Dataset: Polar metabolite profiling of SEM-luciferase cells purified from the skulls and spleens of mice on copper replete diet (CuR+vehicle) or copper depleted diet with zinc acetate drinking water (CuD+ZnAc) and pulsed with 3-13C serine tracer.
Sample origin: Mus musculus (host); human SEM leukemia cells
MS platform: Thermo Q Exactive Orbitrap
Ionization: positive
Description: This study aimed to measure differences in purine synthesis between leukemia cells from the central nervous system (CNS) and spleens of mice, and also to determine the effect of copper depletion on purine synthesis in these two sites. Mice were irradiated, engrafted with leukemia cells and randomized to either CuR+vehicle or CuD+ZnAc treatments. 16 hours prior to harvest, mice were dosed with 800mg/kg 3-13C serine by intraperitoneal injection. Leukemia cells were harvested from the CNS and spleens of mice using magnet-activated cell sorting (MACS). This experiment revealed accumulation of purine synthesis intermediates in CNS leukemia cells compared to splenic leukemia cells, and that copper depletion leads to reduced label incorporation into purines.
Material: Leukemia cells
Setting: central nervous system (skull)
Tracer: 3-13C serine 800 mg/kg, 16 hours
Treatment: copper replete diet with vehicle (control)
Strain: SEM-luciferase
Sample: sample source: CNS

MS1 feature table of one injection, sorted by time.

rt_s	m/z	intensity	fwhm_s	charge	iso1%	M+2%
180	139.050	4.4e5	28	-	-	-
180	412.914	3.9e5	38	-	-	-
180	232.134	3.4e5	11	-	-	-
180	831.879	2.1e5	25	-	-	-
180	723.479	2.1e5	17	-	-	-
180	352.289	1.8e5	18	-	-	-
180	91.713	1.3e5	14	-	-	-
181	240.097	8.7e5	10	-	-	-
182	650.434	4.0e5	61	-	-	-
182	85.028	4.0e5	7	-	-	-
182	283.069	2.1e5	15	-	-	-
182	347.086	2.0e5	11	-	-	-
183	420.933	7.4e5	62	-	-	-
183	905.566	1.8e5	11	-	-	-
183	139.086	1.8e5	8	-	-	-
184	844.407	8.5e5	40	1	46	-
184	71.939	6.3e5	67	-	-	-
184	830.876	5.0e5	48	-	-	-
184	72.049	2.2e5	61	-	-	-
184	155.106	1.9e5	103	-	-	-
184	702.531	1.8e5	10	-	-	-
184	658.475	1.4e5	7	-	-	-
185	72.050	2.8e5	63	-	-	-
185	752.374	2.2e5	21	-	-	-
185	533.354	2.1e5	68	-	-	-
185	771.576	1.3e5	11	-	-	-
187	71.938	4.7e5	68	-	-	-
187	305.145	2.4e5	13	-	-	-
187	362.141	2.0e5	24	-	-	-
187	156.149	1.2e5	8	-	-	-
187	773.556	1.1e5	10	-	-	-
188	271.037	2.0e5	8	-	-	-
188	90.177	1.4e5	18	-	-	-
189	445.927	9.3e5	30	-	-	-
189	123.080	1.8e5	10	-	-	-
189	72.080	1.6e5	37	-	-	-
189	731.508	1.6e5	9	-	-	-
189	350.141	1.5e5	36	-	-	-
190	442.012	7.0e5	29	-	-	-
190	491.954	6.3e5	110	-	-	-
190	832.875	2.0e5	41	-	-	-
190	336.296	1.5e5	18	-	-	-
191	288.207	1.4e5	6	-	-	-
192	240.191	1.8e5	47	-	-	-
192	150.127	1.6e5	75	-	-	-
192	147.080	1.3e5	9	-	-	-
192	138.066	1.3e5	16	-	-	-
193	270.095	5.0e5	126	-	-	-
193	255.200	2.4e5	72	-	-	-
193	264.071	2.3e5	26	-	-	-
193	163.075	2.3e5	32	-	-	-
193	443.015	2.2e5	8	-	-	-
193	191.142	1.7e5	49	-	-	-
193	186.148	1.7e5	6	-	-	-
193	95.060	1.6e5	18	-	-	-
193	556.408	1.4e5	10	-	-	-
195	112.086	1.0e6	5	-	-	-
195	202.107	6.4e5	53	-	-	-
195	818.899	3.2e5	48	-	-	-
195	136.086	2.8e5	17	-	-	-
195	127.086	2.6e5	37	-	-	-
195	125.082	2.4e5	17	-	-	-
195	269.203	2.4e5	89	-	-	-
195	450.947	2.3e5	7	-	-	-
195	168.065	2.0e5	22	-	-	-
195	241.088	2.0e5	10	-	-	-
195	100.039	1.7e5	6	-	-	-
195	210.183	1.6e5	10	-	-	-
195	512.382	1.5e5	23	-	-	-
195	135.080	1.4e5	9	-	-	-
195	116.106	1.3e5	18	-	-	-
196	113.070	5.2e5	16	-	-	-
197	131.033	4.6e5	10	-	-	-
197	368.406	2.1e5	15	-	-	-
197	123.080	1.6e5	40	-	-	-
198	294.106	2.8e5	69	-	-	-
198	124.039	1.5e5	9	-	-	-
199	751.377	1.5e5	9	-	-	-
199	345.215	1.2e5	10	-	-	-
200	378.150	1.4e5	16	-	-	-
200	145.096	1.4e5	33	-	-	-
200	284.321	1.3e5	11	-	-	-
201	140.081	2.7e5	8	-	-	-
201	142.122	1.8e5	25	-	-	-
201	402.983	1.4e5	31	-	-	-
201	356.263	1.4e5	6	-	-	-
201	84.284	1.1e5	16	-	-	-
203	179.063	1.7e5	16	-	-	-
204	188.127	1.6e5	16	-	-	-
204	328.991	1.3e5	26	-	-	-
204	295.215	1.3e5	21	-	-	-
204	172.060	1.3e5	18	-	-	-
205	255.037	1.1e6	5	-	-	-
205	73.076	8.6e5	9	-	-	-
205	215.136	3.2e5	41	-	-	-
205	184.096	2.7e5	61	-	-	-
205	791.936	2.2e5	13	-	-	-
205	297.231	1.9e5	49	-	-	-
205	285.196	1.9e5	40	-	-	-
205	380.318	1.4e5	11	-	-	-
205	174.112	1.1e5	7	-	-	-
206	168.011	2.2e5	24	-	-	-
206	489.331	1.7e5	26	-	-	-
206	165.017	1.7e5	34	-	-	-
206	745.559	1.5e5	17	-	-	-
206	163.147	1.5e5	25	-	-	-
206	173.132	1.5e5	25	-	-	-
206	377.306	1.4e5	31	-	-	-
206	816.610	1.3e5	13	-	-	-
206	420.296	1.3e5	18	-	-	-
206	483.378	1.3e5	7	-	-	-
206	86.951	1.0e5	9	-	-	-
206	748.584	1.0e5	9	-	-	-
207	150.026	3.2e5	30	-	-	-
207	846.411	1.4e5	8	-	-	-
207	181.158	1.2e5	11	-	-	-
208	98.071	4.5e5	11	-	-	-
208	506.224	1.7e5	38	-	-	-
208	190.107	1.7e5	10	-	-	-
208	343.097	1.5e5	16	-	-	-
208	679.397	1.2e5	7	-	-	-
208	336.296	1.0e5	7	-	-	-
209	181.089	2.8e5	17	-	-	-
211	239.171	3.3e5	20	-	-	-
211	445.926	2.6e5	8	-	-	-
211	297.123	2.0e5	51	-	-	-
211	380.945	1.6e5	10	-	-	-
212	276.171	3.0e5	24	-	-	-
213	157.133	1.2e5	14	-	-	-
213	830.538	9.6e4	8	-	-	-
214	136.039	2.8e5	175	-	-	-
215	198.086	6.9e5	55	-	-	-
215	222.119	1.5e5	15	-	-	-
216	356.262	1.2e5	11	-	-	-
218	150.112	1.0e6	28	-	-	-
218	229.150	1.0e6	24	1	14	-
218	90.054	1.8e5	37	-	-	-
218	90.065	1.4e5	5	-	-	-
218	126.066	1.4e5	10	-	-	-
218	809.868	1.4e5	8	-	-	-
218	368.406	1.4e5	29	-	-	-
218	302.220	1.1e5	13	-	-	-
219	593.995	4.4e5	13	1	35	-
219	326.132	1.9e5	17	-	-	-
219	261.061	1.6e5	38	-	-	-
219	537.157	1.6e5	25	-	-	-
219	324.275	1.6e5	86	-	-	-
219	295.142	1.5e5	68	-	-	-
219	114.054	1.5e5	30	-	-	-
220	143.081	3.1e5	16	-	-	-
220	87.623	1.3e5	56	-	-	-
220	132.065	1.2e5	25	-	-	-
220	512.382	1.1e5	11	-	-	-
221	120.075	3.8e5	9	-	-	-
221	283.069	2.4e5	48	-	-	-
221	109.101	1.9e5	78	-	-	-
221	192.068	1.7e5	13	-	-	-
221	736.542	1.7e5	15	-	-	-
221	254.205	1.5e5	20	-	-	-
221	362.141	1.5e5	7	-	-	-
221	174.075	1.4e5	18	-	-	-
221	767.545	1.4e5	16	-	-	-
221	709.457	1.2e5	9	-	-	-
221	775.573	1.1e5	16	-	-	-
221	343.279	1.1e5	9	-	-	-
221	316.198	1.0e5	11	-	-	-
222	173.091	4.3e5	59	-	-	-
222	246.127	2.3e5	24	-	-	-
222	336.009	2.1e5	70	-	-	-
222	166.143	2.1e5	25	-	-	-
222	869.915	1.9e5	53	-	-	-
222	210.183	1.5e5	21	-	-	-
222	794.537	1.3e5	13	-	-	-
223	310.298	3.4e5	53	-	-	-
223	256.257	2.8e5	84	-	-	-
223	97.076	2.5e5	16	-	-	-
223	166.027	1.9e5	26	-	-	-
223	112.039	1.7e5	54	-	-	-
223	366.353	1.5e5	22	-	-	-
223	227.136	1.4e5	15	-	-	-
223	150.062	1.4e5	18	-	-	-
223	421.937	1.2e5	7	-	-	-
223	91.713	1.1e5	24	-	-	-
223	222.146	1.1e5	6	-	-	-
224	146.117	4.2e5	21	-	-	-
224	380.945	2.0e5	56	-	-	-
224	740.489	1.6e5	17	-	-	-
224	731.572	1.5e5	7	-	-	-
224	419.090	1.4e5	30	-	-	-
224	484.224	1.3e5	7	-	-	-
224	489.331	1.3e5	6	-	-	-
226	111.081	5.2e5	30	-	-	-
226	334.099	4.4e5	24	-	-	-
226	207.111	3.8e5	30	-	-	-
226	168.089	3.1e5	28	-	-	-
226	337.315	1.9e5	54	-	-	-
226	136.111	1.8e5	39	-	-	-
226	790.528	1.6e5	16	-	-	-
226	114.072	1.3e5	14	-	-	-
226	904.562	1.3e5	15	-	-	-
226	752.375	1.2e5	9	-	-	-
227	126.100	1.1e6	28	-	-	-
227	149.059	9.2e5	31	-	-	-
227	166.093	5.6e5	25	-	-	-
227	98.071	5.3e5	10	-	-	-
227	131.049	4.4e5	24	-	-	-
227	158.117	4.1e5	22	-	-	-
227	120.084	3.9e5	26	-	-	-
227	396.957	2.4e5	72	-	-	-
227	267.187	2.4e5	62	-	-	-
227	437.348	1.6e5	31	-	-	-
228	454.108	4.1e5	17	-	-	-
228	91.054	2.2e5	34	-	-	-
228	226.079	2.1e5	16	-	-	-
228	234.144	2.0e5	33	-	-	-
228	745.559	1.9e5	15	-	-	-
228	414.211	1.8e5	37	-	-	-
228	502.213	1.6e5	24	-	-	-
228	311.025	1.6e5	18	-	-	-
228	119.072	1.3e5	11	-	-	-
228	174.127	1.3e5	22	-	-	-
228	116.106	1.1e5	36	-	-	-
229	89.997	8.6e5	72	-	-	-
229	89.995	7.2e5	72	-	-	-
229	190.085	7.1e5	25	-	-	-
229	562.024	4.3e5	25	-	-	-
229	90.108	2.6e5	78	-	-	-
229	280.153	2.5e5	70	-	-	-
229	121.077	2.1e5	30	-	-	-
229	90.107	2.1e5	87	-	-	-
229	136.086	2.0e5	16	-	-	-
229	103.500	2.0e5	85	-	-	-
229	284.285	2.0e5	62	-	-	-
229	472.245	1.6e5	10	-	-	-
229	512.382	1.5e5	30	-	-	-
229	796.553	1.4e5	18	-	-	-
229	131.085	1.3e5	11	-	-	-
229	90.065	1.3e5	37	-	-	-
229	658.475	1.3e5	8	-	-	-
229	180.174	1.3e5	9	-	-	-
229	156.101	1.1e5	10	-	-	-
229	87.510	1.1e5	23	-	-	-
229	448.207	1.1e5	10	-	-	-
230	128.101	7.8e5	26	-	-	-
230	144.080	6.8e5	29	1	15	-
230	813.943	6.7e5	72	1	22	-
230	107.049	3.7e5	23	-	-	-
230	148.075	1.9e5	24	-	-	-
230	557.162	1.9e5	18	-	-	-
230	179.063	1.8e5	69	-	-	-
230	77.038	1.6e5	30	-	-	-
230	256.169	1.6e5	13	-	-	-
230	484.354	1.4e5	10	-	-	-
230	271.037	1.4e5	17	-	-	-
230	396.309	1.3e5	8	-	-	-
230	556.408	1.3e5	34	-	-	-
230	421.294	1.2e5	13	-	-	-
231	120.076	4.8e5	18	-	-	-
231	171.076	3.9e5	84	-	-	-
231	414.020	3.9e5	68	-	-	-
231	167.083	3.6e5	23	-	-	-
231	340.332	2.4e5	38	-	-	-
231	120.086	2.2e5	16	-	-	-
231	327.187	1.4e5	7	-	-	-
231	364.971	1.3e5	10	-	-	-
232	282.269	2.2e5	76	-	-	-
232	413.756	2.0e5	55	-	-	-
232	166.029	2.0e5	24	-	-	-
232	299.150	1.9e5	76	-	-	-
232	152.107	1.8e5	34	-	-	-
232	347.092	1.7e5	17	-	-	-
232	199.115	1.6e5	15	-	-	-
232	394.267	1.4e5	18	-	-	-
232	421.312	1.3e5	21	-	-	-
232	227.136	1.3e5	11	-	-	-
232	384.291	1.3e5	7	-	-	-
232	90.217	1.3e5	57	-	-	-
232	775.607	1.3e5	9	-	-	-
232	295.179	1.2e5	11	-	-	-
232	254.205	1.2e5	16	-	-	-
232	105.069	1.2e5	15	-	-	-
232	95.060	1.0e5	16	-	-	-
234	369.332	3.7e5	49	-	-	-
234	142.122	1.6e5	29	-	-	-
234	166.144	1.6e5	10	-	-	-
234	121.064	1.5e5	23	-	-	-
234	395.973	1.2e5	11	-	-	-
234	121.087	9.6e4	9	-	-	-
235	262.157	6.3e5	21	-	-	-
235	120.044	2.7e5	79	-	-	-
235	163.075	1.6e5	31	-	-	-
235	158.089	1.3e5	23	-	-	-
235	771.576	1.1e5	10	-	-	-
235	244.148	1.1e5	14	-	-	-
236	166.094	4.2e5	28	-	-	-
236	440.332	1.3e5	11	-	-	-
236	230.243	1.1e5	7	-	-	-
236	272.214	1.0e5	8	-	-	-
237	370.335	1.3e5	10	-	-	-
237	356.263	1.2e5	17	-	-	-
237	163.132	1.1e5	15	-	-	-
238	496.309	1.6e5	20	-	-	-
238	240.191	1.2e5	14	-	-	-
238	362.141	1.1e5	14	-	-	-
239	354.988	1.6e5	24	-	-	-
239	427.364	1.5e5	25	-	-	-
239	332.317	1.2e5	25	-	-	-
239	290.259	1.1e5	10	-	-	-
239	222.145	1.0e5	17	-	-	-
240	417.974	2.7e5	25	-	-	-
240	181.158	1.7e5	48	-	-	-
240	413.761	1.7e5	14	-	-	-
240	258.162	1.6e5	18	-	-	-
240	217.067	1.3e5	16	-	-	-
240	648.346	1.3e5	13	-	-	-
240	302.221	1.1e5	17	-	-	-
240	773.593	1.1e5	23	-	-	-
242	125.070	5.5e5	16	-	-	-
242	608.350	2.7e5	16	-	-	-
242	472.245	1.6e5	11	-	-	-
242	381.151	1.5e5	32	-	-	-
242	413.930	1.2e5	10	-	-	-
243	72.080	1.6e5	30	-	-	-
243	162.091	1.0e5	8	-	-	-
244	516.268	2.1e5	14	-	-	-
244	560.294	1.9e5	13	-	-	-
244	521.302	1.6e5	16	-	-	-
244	565.328	1.4e5	7	-	-	-
244	350.141	1.3e5	28	-	-	-
244	459.041	1.2e5	11	-	-	-
244	433.258	1.1e5	15	-	-	-
244	506.224	1.1e5	8	-	-	-
245	414.012	1.1e6	69	-	-	-
245	413.960	8.0e5	78	-	-	-
245	148.096	3.3e5	29	-	-	-
245	810.025	1.7e5	8	-	-	-
245	163.147	1.3e5	34	-	-	-
245	477.280	1.2e5	13	-	-	-
245	182.189	1.1e5	24	-	-	-
245	431.358	1.0e5	11	-	-	-
245	321.301	9.7e4	11	-	-	-
246	413.946	3.9e5	62	-	-	-
246	166.093	2.9e5	5	-	-	-
246	285.196	1.5e5	25	-	-	-
246	334.296	1.2e5	23	-	-	-
247	201.086	2.5e5	48	-	-	-
247	604.319	1.9e5	16	-	-	-
247	414.206	1.8e5	9	-	-	-
247	117.102	1.3e5	23	-	-	-
247	173.132	1.2e5	13	-	-	-
247	158.164	1.1e5	15	-	-	-
247	200.183	1.1e5	13	-	-	-
248	205.118	1.7e5	9	-	-	-
248	371.208	1.5e5	14	-	-	-
248	368.406	1.3e5	10	-	-	-
248	151.096	1.3e5	18	-	-	-
248	184.132	1.2e5	7	-	-	-
248	242.153	1.1e5	15	-	-	-
250	502.213	1.3e5	17	-	-	-
250	327.187	1.2e5	18	-	-	-
251	420.127	1.1e5	13	-	-	-
252	190.107	1.0e5	15	-	-	-
252	378.150	1.0e5	15	-	-	-
253	142.062	1.5e5	10	-	-	-
253	176.108	9.7e4	9	-	-	-
253	90.066	9.5e4	15	-	-	-
254	85.028	4.2e5	10	-	-	-
254	380.318	1.2e5	22	-	-	-
254	116.143	1.2e5	10	-	-	-
255	228.228	1.1e5	44	-	-	-
255	91.106	1.1e5	8	-	-	-
257	144.174	1.3e5	9	-	-	-
258	419.090	1.3e5	22	-	-	-
258	395.973	1.3e5	16	-	-	-
258	506.224	1.1e5	7	-	-	-
258	445.309	9.6e4	6	-	-	-
258	156.138	9.2e4	13	-	-	-
259	144.101	8.4e5	34	-	-	-
259	204.045	2.4e5	11	-	-	-
259	115.086	1.6e5	23	-	-	-
259	413.763	1.4e5	11	-	-	-
259	132.065	1.4e5	33	-	-	-
259	204.102	1.4e5	16	-	-	-
259	336.297	9.6e4	21	-	-	-
260	145.049	2.2e5	28	-	-	-
260	162.112	1.6e5	29	-	-	-
260	139.050	1.4e5	7	-	-	-
260	174.112	1.4e5	18	-	-	-
260	706.558	1.3e5	9	-	-	-
260	217.115	1.3e5	10	-	-	-
260	146.081	1.0e5	7	-	-	-
261	85.028	5.6e5	16	-	-	-
261	132.096	3.4e5	16	-	-	-
261	199.983	1.3e5	9	-	-	-
261	152.034	1.2e5	33	-	-	-
262	182.080	2.2e5	44	-	-	-
262	140.034	1.1e5	15	-	-	-
263	192.086	1.8e5	30	-	-	-
263	413.938	1.6e5	11	-	-	-
263	234.144	1.5e5	21	-	-	-
